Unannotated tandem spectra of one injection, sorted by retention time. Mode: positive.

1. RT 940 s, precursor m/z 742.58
<productMz>407.37 449.30 461.37 621.60 639.49 657.50 675.58 689.60 707.42</productMz>
<height>2 13 5 2 11 71 100 3 3</height>

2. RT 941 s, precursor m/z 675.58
<productMz>265.21 405.37 449.42 461.47 487.43 497.45 513.53 515.44 621.62 639.56 657.52</productMz>
<height>6 4 12 7 2 2 2 5 12 28 100</height>

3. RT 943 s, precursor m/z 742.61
<productMz>407.42 449.41 461.50 621.67 639.50 657.52 675.49 689.42 707.44</productMz>
<height>2 13 5 3 12 70 100 4 3</height>

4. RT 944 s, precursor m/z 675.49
<productMz>265.20 387.20 405.30 449.41 461.48 515.47 603.58 621.60 639.51 657.51</productMz>
<height>5 2 3 11 9 5 3 12 26 100</height>

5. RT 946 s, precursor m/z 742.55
<productMz>407.33 449.32 461.38 621.52 639.54 657.54 674.99 675.61 689.49 707.23</productMz>
<height>2 15 6 2 12 81 5 100 4 2</height>

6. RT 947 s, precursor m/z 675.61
<productMz>265.22 405.41 449.45 461.47 497.42 515.48 603.51 621.56 639.55 657.53</productMz>
<height>5 4 12 6 3 6 3 11 29 100</height>

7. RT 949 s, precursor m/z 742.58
<productMz>349.19 449.33 461.48 639.55 657.58 675.47 689.48</productMz>
<height>2 14 5 12 69 100 4</height>

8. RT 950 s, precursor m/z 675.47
<productMz>265.16 331.31 387.20 405.31 431.39 449.42 461.50 487.50 497.47 513.49 515.44 531.47 603.60 621.62 639.59 657.51</productMz>
<height>4 2 2 4 2 11 7 2 3 2 9 2 4 10 31 100</height>

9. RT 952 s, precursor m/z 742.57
<productMz>349.33 449.42 461.38 621.53 639.50 657.51 675.46 689.64 707.46</productMz>
<height>2 13 4 2 11 71 100 3 3</height>

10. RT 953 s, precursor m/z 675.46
<productMz>265.20 331.31 387.31 405.40 449.32 461.39 497.40 513.31 515.44 531.45 603.61 621.57 639.62 657.52</productMz>
<height>5 2 2 3 10 7 3 2 7 2 3 11 30 100</height>

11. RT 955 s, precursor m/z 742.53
<productMz>407.43 449.35 461.36 639.58 657.48 675.50 689.57 707.54</productMz>
<height>2 15 5 12 69 100 4 3</height>

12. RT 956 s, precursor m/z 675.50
<productMz>265.27 405.37 431.36 449.32 461.44 469.38 487.46 497.39 513.39 515.46 603.54 621.60 639.49 657.53</productMz>
<height>5 3 2 11 12 2 2 3 2 6 3 11 30 100</height>

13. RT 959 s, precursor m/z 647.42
<productMz>221.05 233.20 235.11 255.17 261.13 265.21 277.19 279.24 299.19 303.23 315.24 321.16 323.36 343.26 353.12 403.24 471.58 491.20 535.44 559.45 603.50 629.39</productMz>
<height>12 19 15 12 9 13 100 18 16 10 7 28 9 15 10 9 7 9 59 30 36 7</height>

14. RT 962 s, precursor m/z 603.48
<productMz>175.01 191.12 209.12 221.16 233.16 235.09 253.06 255.17 264.98 275.27 277.26 279.19 297.03 299.26 309.21 321.17 403.32 409.28 447.30 491.34 515.49 559.41</productMz>
<height>7 9 11 17 23 12 7 12 19 9 99 13 8 14 11 54 12 7 8 100 32 33</height>

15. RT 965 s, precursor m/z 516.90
<productMz>172.94 175.04 215.12 217.03 257.05 338.27 349.32 351.12 352.09 359.32 394.14 395.27 404.41 449.37 455.62 456.25 471.47 474.27 481.34 498.51 499.35 507.51</productMz>
<height>14 31 22 14 14 23 23 15 26 16 12 15 25 27 14 27 31 43 100 36 61 14</height>

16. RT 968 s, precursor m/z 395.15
<productMz>157.07 174.99 193.10 215.13 217.06 233.12 235.13 251.12 257.19 275.17 293.23 335.18 353.13</productMz>
<height>6 37 6 9 10 26 50 3 3 27 100 37 13</height>

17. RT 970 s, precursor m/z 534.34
<productMz>175.08 215.19 217.06 235.11 275.20 276.93 293.16 335.25 395.16 397.06 398.87 415.20 457.21 516.45 517.45</productMz>
<height>5 6 4 4 3 3 6 3 100 3 4 3 15 13 8</height>

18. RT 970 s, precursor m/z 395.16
<productMz>157.10 175.06 193.07 215.14 217.11 233.10 235.16 257.22 275.22 293.14 335.29 353.07</productMz>
<height>5 43 7 11 9 24 59 3 25 100 35 15</height>

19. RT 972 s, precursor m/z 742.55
<productMz>449.39 461.48 621.62 639.48 657.52 675.49 689.57 707.67</productMz>
<height>14 6 3 11 72 100 3 2</height>

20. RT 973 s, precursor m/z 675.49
<productMz>265.21 331.35 349.35 387.38 405.37 431.39 443.43 449.30 461.46 497.38 515.50 603.64 621.60 639.61 657.52</productMz>
<height>5 4 2 2 5 2 2 13 10 3 8 3 12 34 100</height>

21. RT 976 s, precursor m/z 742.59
<productMz>449.32 461.39 639.51 657.50 675.49 689.55 707.55</productMz>
<height>13 5 11 74 100 3 3</height>

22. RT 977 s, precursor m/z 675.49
<productMz>265.25 331.30 387.40 405.27 449.42 461.43 497.57 515.45 603.62 621.51 639.62 657.51</productMz>
<height>6 2 2 3 12 7 2 7 3 12 31 100</height>

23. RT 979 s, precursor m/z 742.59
<productMz>449.36 461.44 639.48 657.50 675.50 689.58 707.28</productMz>
<height>14 4 11 68 100 3 3</height>

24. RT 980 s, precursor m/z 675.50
<productMz>265.27 331.32 349.28 405.39 449.31 461.45 487.35 495.37 497.52 513.37 515.36 603.59 621.59 639.63 657.62</productMz>
<height>6 3 2 4 12 6 2 2 3 3 7 4 15 32 100</height>

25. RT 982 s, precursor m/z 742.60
<productMz>407.41 449.36 461.41 621.52 639.51 657.51 675.49 689.60 707.46</productMz>
<height>2 13 4 3 10 68 100 3 2</height>

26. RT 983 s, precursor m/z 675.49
<productMz>265.22 349.23 387.32 405.32 449.35 461.46 497.46 515.49 603.47 621.67 639.51 657.52</productMz>
<height>6 2 2 6 11 7 3 7 3 13 35 100</height>

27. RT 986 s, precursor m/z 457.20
<productMz>140.96 141.99 144.98 157.07 162.90 173.07 174.99 187.10 197.14 215.14 216.95 233.13 257.22 275.15 279.17 293.09 335.16 337.31 339.11 355.35 397.21 415.25</productMz>
<height>5 15 8 73 6 8 13 15 12 100 38 21 6 75 14 18 25 56 7 6 40 11</height>

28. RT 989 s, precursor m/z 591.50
<productMz>175.08 177.07 221.05 223.16 239.19 265.14 267.19 283.39 309.20 327.30 353.19 371.29 397.36 415.42 441.34 459.31 459.99 485.37 503.42 529.35 547.51 573.34</productMz>
<height>7 40 49 4 6 35 8 4 28 16 36 14 31 13 9 32 5 12 66 5 100 16</height>

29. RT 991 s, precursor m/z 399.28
<productMz>144.93 158.98 173.06 175.03 177.08 189.03 199.14 217.09 218.98 235.19 277.13 281.17 339.25 357.14</productMz>
<height>3 40 3 15 7 5 10 100 2 10 46 5 9 2</height>

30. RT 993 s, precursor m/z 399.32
<productMz>131.01 144.97 158.97 173.12 175.02 177.06 189.12 199.14 217.09 219.10 235.13 277.08 281.10 339.23 357.15</productMz>
<height>2 3 36 2 14 7 4 10 100 2 11 43 4 8 2</height>

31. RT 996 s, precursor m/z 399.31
<productMz>144.99 159.00 175.00 177.01 189.16 199.14 217.17 235.18 277.06 281.13 321.15 339.27 357.15</productMz>
<height>3 36 13 6 4 11 100 9 40 6 2 8 2</height>

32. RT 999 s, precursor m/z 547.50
<productMz>174.99 176.95 179.06 219.15 221.12 249.02 265.12 267.34 283.27 309.25 310.97 327.31 353.30 355.08 371.34 397.35 415.41 441.36 459.41 485.37 503.42 529.31</productMz>
<height>11 91 5 9 48 3 37 4 18 48 3 17 51 4 22 25 18 22 89 6 100 22</height>

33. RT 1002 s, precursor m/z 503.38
<productMz>175.06 176.94 219.07 221.10 223.15 227.42 239.18 263.21 265.12 267.28 283.21 309.21 311.31 327.27 353.43 371.36 397.35 399.34 415.37 441.32 459.35 485.34</productMz>
<height>14 100 7 64 13 2 5 4 39 3 21 50 3 16 33 23 21 2 56 8 83 13</height>

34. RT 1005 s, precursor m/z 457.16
<productMz>157.03 162.99 173.12 175.09 187.11 191.16 197.07 205.04 215.19 217.12 233.05 257.15 275.13 279.18 293.18 297.15 319.09 335.22 337.28 339.20 397.21 415.25</productMz>
<height>10 3 9 16 3 3 14 10 100 11 22 4 12 26 19 2 4 9 21 6 35 10</height>

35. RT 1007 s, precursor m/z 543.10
<productMz>175.11 215.20 217.09 221.07 233.18 235.14 243.22 275.19 293.13 309.20 327.27 328.27 335.23 367.32 368.24 385.27 395.27 465.20 483.23 525.38 526.37</productMz>
<height>12 5 5 3 5 6 2 3 10 7 9 2 7 20 4 2 73 3 14 100 28</height>

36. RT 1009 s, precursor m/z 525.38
<productMz>175.09 176.93 187.23 197.07 199.40 215.08 221.09 237.30 243.21 265.09 307.22 309.09 327.29 343.23 345.38 367.35 371.38 385.23 405.25 442.07 465.36 481.46</productMz>
<height>11 31 5 6 7 16 38 7 8 7 5 67 78 4 10 100 5 14 8 5 50 11</height>

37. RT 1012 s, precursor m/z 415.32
<productMz>130.96 132.90 175.06 177.00 195.12 219.07 221.07 223.13 239.15 265.21 283.23 309.19 327.30 353.17 371.37 397.26</productMz>
<height>3 100 4 92 2 3 54 5 8 33 13 33 60 7 56 18</height>

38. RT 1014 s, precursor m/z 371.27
<productMz>130.92 132.96 175.06 177.06 195.06 221.08 239.12 265.18 283.17 309.32 327.28 353.31</productMz>
<height>2 100 6 97 2 32 6 31 51 5 42 17</height>

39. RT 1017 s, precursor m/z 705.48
<productMz>221.22 235.27 247.28 255.19 265.23 279.26 289.31 291.33 299.24 309.15 317.34 335.25 353.23 397.37 441.34 447.36 529.41 573.44 579.47 599.35 617.59 661.59</productMz>
<height>7 16 25 8 10 7 6 100 12 25 14 35 10 6 7 6 7 7 19 6 24 44</height>

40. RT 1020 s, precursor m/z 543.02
<productMz>157.06 171.11 173.10 197.01 206.11 215.03 217.19 233.15 257.22 275.10 293.10 316.99 329.30 335.24 371.26 377.22 394.23 395.15 419.28 483.40 524.67 525.43</productMz>
<height>6 6 5 6 5 28 8 12 9 12 9 5 8 100 6 6 6 21 7 5 7 12</height>

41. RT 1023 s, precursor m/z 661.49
<productMz>221.13 235.06 247.22 255.24 265.10 279.11 289.23 291.31 299.26 309.25 317.30 335.34 343.31 353.27 359.36 397.37 469.11 485.46 529.44 535.41 573.53 617.55</productMz>
<height>6 15 20 9 16 4 6 100 12 7 8 34 6 4 8 6 5 6 7 18 24 31</height>

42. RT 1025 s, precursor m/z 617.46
<productMz>209.10 211.13 221.10 235.11 247.29 255.20 265.15 279.15 291.22 299.24 305.25 309.11 315.21 317.35 335.25 367.32 403.36 485.56 491.40 511.32 529.51 573.50</productMz>
<height>6 6 9 11 31 8 9 10 100 22 10 8 7 20 49 6 8 9 50 7 25 33</height>

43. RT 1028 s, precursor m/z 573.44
<productMz>175.04 177.07 191.11 221.18 235.19 247.30 253.14 255.09 261.26 265.18 273.33 279.26 289.27 291.22 317.30 335.24 359.25 379.16 403.39 447.35 485.40 529.46</productMz>
<height>6 9 4 6 16 9 5 12 4 6 5 6 5 100 11 20 14 4 5 45 16 17</height>

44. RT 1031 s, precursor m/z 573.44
<productMz>175.04 177.04 191.07 208.97 221.05 235.19 247.28 253.16 255.12 265.04 279.17 291.22 317.34 323.24 335.22 359.33 379.20 403.27 441.26 447.36 485.39 529.47</productMz>
<height>5 9 4 5 4 16 16 6 10 5 5 100 6 5 29 13 5 5 6 47 19 17</height>

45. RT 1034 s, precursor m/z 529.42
<productMz>165.00 175.02 176.93 191.16 209.08 211.13 221.12 235.11 247.19 265.21 273.27 279.23 289.26 291.19 297.25 315.18 317.35 335.30 359.32 403.29 441.47 485.47</productMz>
<height>6 3 7 3 14 6 4 6 19 2 3 7 5 48 4 13 10 42 7 100 9 10</height>

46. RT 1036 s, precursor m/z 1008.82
<productMz>331.27 413.35 429.34 431.29 443.46 449.36 497.57 513.42 515.42 531.37 533.37 595.59 603.65 621.52 639.54 653.56 657.52 671.61 727.61 923.78 941.71 959.67</productMz>
<height>5 4 7 4 7 46 5 4 7 9 4 8 8 41 79 4 100 5 47 68 84 9</height>

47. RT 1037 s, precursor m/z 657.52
<productMz>249.20 269.34 331.29 389.36 409.39 425.29 429.48 431.60 433.23 443.55 449.23 451.67 469.43 487.61 495.37 515.49 573.73 595.62 603.78 613.49 621.58 639.64</productMz>
<height>3 4 4 4 3 6 4 5 3 5 10 3 5 3 3 3 3 3 3 11 18 100</height>

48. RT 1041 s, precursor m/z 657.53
<productMz>230.94 247.16 329.21 373.48 375.29 387.40 389.39 425.24 429.37 437.46 443.45 449.41 469.51 487.52 497.21 513.35 547.34 577.52 595.66 613.64 621.61 639.52</productMz>
<height>3 3 3 5 3 4 6 9 7 4 15 5 6 5 3 6 3 6 8 8 14 100</height>

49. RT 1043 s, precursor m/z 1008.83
<productMz>331.23 429.45 431.41 443.45 449.31 497.51 513.49 515.44 531.33 577.60 595.48 603.59 615.37 621.60 639.59 657.55 671.55 727.70 745.63 923.70 941.71 959.78</productMz>
<height>6 8 5 9 48 4 5 8 5 5 5 9 6 44 91 100 6 50 4 72 94 10</height>

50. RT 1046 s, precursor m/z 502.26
<productMz>157.05 159.06 199.12 202.99 217.10 259.10 276.53 277.14 319.03 336.95 425.30 467.01 484.22 484.97</productMz>
<height>5 21 15 2 22 30 4 33 2 98 2 4 24 100</height>

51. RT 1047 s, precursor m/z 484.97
<productMz>156.99 158.94 164.96 177.11 199.28 203.00 208.90 211.16 247.24 259.00 271.20 277.06 291.23 315.33 319.14 335.26 336.52 337.15 359.31 379.59</productMz>
<height>5 9 5 7 3 3 4 4 3 10 9 6 33 3 3 10 5 7 100 3</height>

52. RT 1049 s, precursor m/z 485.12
<productMz>142.01 157.02 159.00 161.08 165.03 175.06 188.95 199.14 203.02 209.03 217.18 253.08 259.13 271.11 277.09 291.27 318.87 335.17 336.92 359.28 441.37 467.10</productMz>
<height>3 35 48 13 5 3 3 43 12 5 63 4 56 4 41 20 6 4 31 100 4 13</height>

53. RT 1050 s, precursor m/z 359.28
<productMz>120.93 130.95 132.97 147.08 165.01 167.25 177.01 191.08 193.22 209.10 217.21 227.23 235.07 253.01 255.27 271.13 315.32</productMz>
<height>15 2 35 4 100 5 18 4 2 70 2 4 3 13 2 21 15</height>

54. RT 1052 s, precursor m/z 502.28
<productMz>157.07 159.02 199.17 217.11 259.05 277.03 319.03 336.30 337.02 359.31 466.86 484.73 485.39</productMz>
<height>4 19 14 22 32 32 3 8 80 6 3 100 79</height>

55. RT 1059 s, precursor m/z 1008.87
<productMz>413.47 429.42 431.39 443.51 449.39 513.45 515.43 531.42 533.48 595.53 603.53 615.37 621.53 639.51 653.60 657.54 671.58 689.57 727.67 923.71 941.66 959.74</productMz>
<height>4 6 6 6 53 4 9 7 4 5 8 4 47 84 4 100 7 4 46 66 93 12</height>

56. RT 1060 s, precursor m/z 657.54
<productMz>223.12 291.39 299.28 329.29 365.33 405.37 411.49 429.24 431.49 435.51 443.33 449.38 453.48 487.55 495.33 513.63 531.41 595.46 603.44 613.63 621.55 639.63</productMz>
<height>4 3 4 5 4 3 7 3 3 5 5 9 4 6 3 6 5 10 3 5 24 100</height>

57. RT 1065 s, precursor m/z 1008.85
<productMz>331.27 389.34 413.33 425.45 429.42 431.33 443.36 449.40 497.49 515.42 531.46 595.52 603.51 621.55 639.50 653.60 657.65 671.64 727.63 923.73 941.69 959.83</productMz>
<height>4 4 4 5 7 5 7 48 5 9 6 5 7 40 84 5 100 7 46 70 91 11</height>

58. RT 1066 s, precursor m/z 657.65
<productMz>187.18 297.26 321.35 323.37 331.30 341.40 371.43 389.57 393.54 405.65 425.55 429.21 431.56 443.38 449.40 513.73 527.85 577.50 595.49 613.88 621.56 639.62</productMz>
<height>3 3 4 4 2 3 3 3 2 3 6 4 2 12 9 6 3 6 9 3 10 100</height>

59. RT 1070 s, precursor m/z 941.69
<productMz>319.19 327.55 386.39 409.58 425.56 443.52 453.65 471.48 497.33 515.57 558.96 565.66 577.31 595.65 621.54 635.72 639.49 653.57 657.70 727.63 923.27 923.90</productMz>
<height>4 3 2 7 2 5 5 4 4 3 5 3 3 4 17 2 29 4 19 38 8 100</height>

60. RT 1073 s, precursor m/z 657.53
<productMz>213.12 264.89 315.40 319.16 329.44 331.36 411.38 425.57 429.53 443.39 449.41 451.42 469.49 487.45 513.40 565.42 577.63 595.58 603.57 613.56 621.62 639.66</productMz>
<height>3 4 3 2 6 4 5 8 5 10 6 5 6 3 7 3 5 6 4 10 14 100</height>

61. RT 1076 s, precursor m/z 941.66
<productMz>267.36 289.10 319.34 425.62 435.32 443.40 451.55 515.48 517.86 603.70 621.55 639.54 657.78 713.49 727.67 905.63 923.70</productMz>
<height>2 2 2 2 2 6 5 6 2 6 13 32 7 2 29 3 100</height>

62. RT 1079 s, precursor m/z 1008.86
<productMz>387.42 413.29 425.42 429.48 431.37 443.34 449.39 497.48 513.49 515.45 531.39 595.61 621.63 639.60 653.52 657.52 671.62 727.62 905.70 923.69 941.71 959.81</productMz>
<height>6 4 6 7 7 5 47 5 7 11 4 7 45 100 5 97 5 50 5 75 95 8</height>

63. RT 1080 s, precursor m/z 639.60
<productMz>247.36 281.23 285.33 331.32 371.44 381.57 411.55 425.60 427.53 433.41 445.43 451.38 469.47 513.56 515.63 531.57 559.64 565.55 577.64 595.51 603.55 621.59</productMz>
<height>4 4 3 3 10 3 4 5 3 11 7 9 11 3 3 3 6 3 8 25 18 100</height>

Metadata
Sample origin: Celastrus orbiculatus
Acquired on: Thermo LTQ
Study: 20200424 Celastrace orbiculatus CBNU
Repository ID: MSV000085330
